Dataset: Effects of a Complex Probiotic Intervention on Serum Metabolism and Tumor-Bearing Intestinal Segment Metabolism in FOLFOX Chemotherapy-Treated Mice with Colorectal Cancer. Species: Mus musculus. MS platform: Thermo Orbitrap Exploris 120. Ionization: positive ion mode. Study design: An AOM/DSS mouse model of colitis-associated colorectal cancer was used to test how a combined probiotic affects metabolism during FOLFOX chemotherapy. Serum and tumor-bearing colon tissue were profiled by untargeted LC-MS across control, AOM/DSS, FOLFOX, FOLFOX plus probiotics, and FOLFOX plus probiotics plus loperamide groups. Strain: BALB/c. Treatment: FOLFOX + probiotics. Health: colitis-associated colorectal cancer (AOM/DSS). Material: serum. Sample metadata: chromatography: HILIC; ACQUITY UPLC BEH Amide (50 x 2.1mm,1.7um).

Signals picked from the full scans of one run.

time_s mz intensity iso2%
136 267.059 2.2e5 -
136 87.055 2.0e5 -
136 602.346 2.0e5 -
136 206.118 1.3e5 -
136 245.077 7.3e4 -
136 343.045 5.7e4 -
136 351.052 4.8e4 -
137 402.285 1.5e6 -
137 400.270 4.6e5 -
137 152.071 2.5e5 -
137 826.502 9.3e4 -
137 332.243 1.6e6 -
137 328.212 2.0e5 -
137 586.363 1.0e5 -
137 848.514 6.8e4 -
137 150.078 6.2e4 -
137 176.038 5.7e4 -
138 359.229 1.1e6 -
138 556.398 5.7e5 -
138 190.086 2.8e5 -
139 207.113 1.5e6 -
139 236.165 1.7e5 -
139 381.211 1.4e5 -
139 398.254 1.1e5 -
139 397.186 1.1e5 -
139 285.131 9.2e4 -
139 158.118 8.5e4 -
140 70.029 3.7e5 -
140 258.109 2.8e5 -
140 87.092 2.5e5 -
140 845.675 2.0e5 -
140 601.038 6.8e4 -
140 216.077 6.7e4 -
140 600.375 6.5e4 -
140 123.941 5.3e4 -
140 615.714 5.2e4 -
140 359.150 5.1e4 -
140 133.076 4.7e4 -
141 129.102 5.1e5 -
141 160.076 2.2e5 -
141 177.102 1.2e5 -
141 108.048 1.1e5 -
141 107.967 7.2e4 -
141 119.064 4.5e4 -
141 258.170 4.7e5 -
141 146.118 2.6e5 -
141 316.212 2.1e5 -
141 817.644 1.8e5 -
141 139.098 7.9e4 -
141 111.050 6.7e4 -
141 412.216 6.2e4 -
142 130.098 1.3e6 -
142 85.076 4.4e5 -
142 70.065 4.3e5 -
142 263.139 4.0e5 -
142 402.285 2.9e5 -
142 112.087 2.7e5 -
142 260.053 2.6e5 -
142 176.082 2.1e5 -
142 688.346 9.5e4 -
142 174.113 6.9e4 -
142 412.267 5.2e4 -
143 280.154 8.7e5 -
143 270.113 7.2e4 -
144 244.079 5.7e5 -
144 332.243 1.4e5 -
144 138.078 9.7e4 -
144 222.097 6.1e4 -
144 154.061 6.0e4 -
144 186.076 4.8e4 -
144 282.014 4.5e4 -
144 173.129 9.6e5 -
144 176.147 2.9e5 -
144 204.087 1.8e5 -
144 188.092 8.8e4 -
144 245.100 8.0e4 -
144 210.074 7.5e4 -
144 268.152 5.3e4 -
144 279.039 5.0e4 -
144 138.055 4.8e4 -
145 190.098 2.9e6 2
145 173.071 2.1e6 -
145 374.254 1.6e6 -
145 388.216 3.2e5 -
145 175.087 2.9e5 -
145 326.146 1.8e5 -
145 192.113 1.8e5 -
145 172.063 1.0e5 -
145 187.097 5.6e4 -
145 96.045 4.7e4 -
145 410.199 4.4e4 -
146 319.165 3.3e5 -
146 184.073 3.1e5 -
146 709.333 2.1e5 -
146 238.094 1.4e5 -
146 495.297 9.6e4 -
146 500.180 7.2e4 -
146 224.113 6.4e4 -
146 260.076 6.4e4 -
146 205.983 4.9e4 -
147 361.274 3.2e6 -
147 621.304 2.9e6 -
147 603.293 1.5e6 -
147 638.331 1.2e6 -
147 386.200 7.6e5 -
147 643.286 7.5e5 -
147 408.182 1.6e5 -
147 263.176 1.5e5 -
147 645.303 1.5e5 -
147 158.154 1.5e5 -
147 478.198 1.5e5 -
147 259.069 1.5e5 -
147 151.087 1.5e5 -
147 288.253 1.4e5 -
147 179.118 1.0e5 -
147 276.050 9.8e4 -
147 160.097 7.5e4 -
147 111.060 7.3e4 -
147 538.126 6.9e4 -
147 111.066 6.6e4 -
147 537.120 6.6e4 -
147 185.092 5.6e4 -
148 304.212 2.3e6 -
148 204.123 5.1e5 -
148 341.305 2.8e5 -
148 226.105 2.1e5 -
148 187.048 1.4e5 -
148 126.055 1.3e5 -
148 170.129 1.3e5 -
148 118.123 9.1e4 -
148 203.093 6.3e4 -
148 412.210 5.6e4 -
148 281.090 5.2e4 -
148 250.178 5.1e4 -
148 73.076 4.5e4 -
148 90.091 3.6e5 -
148 372.238 1.9e5 -
148 128.057 1.8e5 -
148 111.060 7.0e4 -
148 168.052 6.0e4 -
148 429.211 5.2e4 -
149 153.063 5.1e4 -
150 144.982 1.4e5 -
150 146.981 6.4e4 -
150 120.102 5.4e4 -
151 132.102 3.2e6 -
151 300.181 5.1e5 -
151 282.191 1.3e5 -
151 493.281 1.3e5 -
151 546.284 1.2e5 -
151 311.208 7.0e4 -
151 280.103 5.5e4 -
151 112.053 4.8e4 -
151 227.086 1.3e6 -
151 243.060 1.1e6 -
151 627.294 9.5e5 -
151 645.302 5.4e5 -
151 662.331 4.0e5 -
151 89.071 2.7e5 -
151 102.091 2.2e5 -
151 229.155 2.1e5 -
151 104.071 2.1e5 -
151 362.200 1.2e5 -
151 180.979 1.2e5 -
151 246.134 1.0e5 -
151 104.992 9.6e4 -
151 115.087 8.8e4 -
151 193.097 6.5e4 -
151 166.107 6.5e4 -
151 141.102 5.8e4 -
151 506.278 5.5e4 -
151 170.093 5.2e4 -
151 165.139 4.8e4 -
151 144.113 4.7e4 -
152 583.325 3.1e6 -
152 643.286 2.9e6 -
152 601.335 2.0e6 -
152 563.337 2.0e6 -
152 659.259 1.7e6 -
152 361.274 1.5e6 -
152 220.108 1.4e6 -
152 191.085 8.2e5 -
152 237.098 6.7e5 -
152 244.154 6.7e5 -
152 89.035 6.2e5 -
152 360.184 5.9e5 -
152 122.081 5.3e5 -
152 110.071 5.2e5 -
152 665.268 4.8e5 -
152 681.242 4.6e5 -
152 129.066 4.1e5 -
152 376.270 4.0e5 -
152 203.082 3.7e5 -
152 256.097 3.7e5 -
152 165.066 3.0e5 -
152 114.091 2.7e5 -
152 205.061 2.6e5 -
152 163.050 2.4e5 -
152 136.062 2.4e5 -
152 113.071 2.3e5 -
